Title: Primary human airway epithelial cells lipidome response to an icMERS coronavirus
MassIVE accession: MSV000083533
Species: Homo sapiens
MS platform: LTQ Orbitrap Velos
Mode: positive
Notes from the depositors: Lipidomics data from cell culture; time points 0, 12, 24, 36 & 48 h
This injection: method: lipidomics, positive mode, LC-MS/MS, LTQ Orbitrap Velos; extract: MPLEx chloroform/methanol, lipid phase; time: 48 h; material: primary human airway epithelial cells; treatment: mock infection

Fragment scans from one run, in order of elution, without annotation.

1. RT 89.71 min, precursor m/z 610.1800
221.0615	40
266.9712	19
281.0471	57
353.4236	26
355.0712	999
355.6944	62
371.1354	63
577.1733	56
591.7834	169
592.9929	109

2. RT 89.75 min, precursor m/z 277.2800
132.1266	381
139.1305	12
146.1666	999
203.1736	13
217.0207	40
219.1591	21
221.1997	15
235.0982	45
259.2201	130
260.1813	17

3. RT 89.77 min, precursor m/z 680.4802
593.7139	140
595.5823	244
619.6077	147
620.3593	347
621.2064	122
624.6488	223
644.4927	167
662.7137	999
663.5507	875
664.6168	126

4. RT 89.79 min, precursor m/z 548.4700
461.1896	111
463.1971	147
475.4394	373
488.1911	326
489.1253	82
490.3449	280
513.4172	135
530.5067	999
531.4868	730
532.4072	121

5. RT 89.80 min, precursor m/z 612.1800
149.0446	129
221.0840	194
239.0942	129
285.0089	91
299.0616	134
301.0585	110
355.0695	599
356.0700	378
357.0669	999
417.0334	133

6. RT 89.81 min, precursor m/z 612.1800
221.1106	63
283.1628	66
355.0708	557
356.0954	341
357.0946	999
373.1998	65
527.2937	45
579.1942	89
594.4338	82
595.3485	121

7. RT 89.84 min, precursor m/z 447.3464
85.0609	238
99.0843	217
141.1056	763
149.0047	83
287.8301	30
289.0736	999
289.7074	21
307.1469	359
429.4130	26
431.1050	39

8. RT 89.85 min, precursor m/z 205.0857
109.1411	40
121.0382	32
123.1538	67
134.9832	56
137.1643	57
145.0537	365
149.0354	999

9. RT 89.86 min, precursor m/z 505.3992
283.1132	320
417.1205	275
445.2348	478
447.3322	246
461.9652	128
463.1739	184
487.4184	999
488.3745	354
496.2949	110
497.2013	227

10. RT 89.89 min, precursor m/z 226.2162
86.1071	265
100.1372	171
141.0815	108
150.0985	137
166.0912	585
167.1591	999
168.0493	36
184.1579	80
208.1569	198
209.1190	157

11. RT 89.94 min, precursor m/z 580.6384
268.2866	76
296.2737	159
312.3486	68
324.3699	109
352.3606	61
520.3767	78
521.1530	66
537.9559	86
562.6511	999
563.6895	689

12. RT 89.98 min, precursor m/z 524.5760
268.2409	286
296.2866	339
464.2901	213
465.2505	99
466.3483	72
481.3087	77
506.5164	999
507.4155	762
508.1431	61
515.7849	78

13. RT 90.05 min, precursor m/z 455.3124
337.2543	119
367.2858	114
370.2760	124
371.1748	679
395.2099	396
397.1627	226
411.3135	224
413.2883	173
437.3963	999
438.3549	309
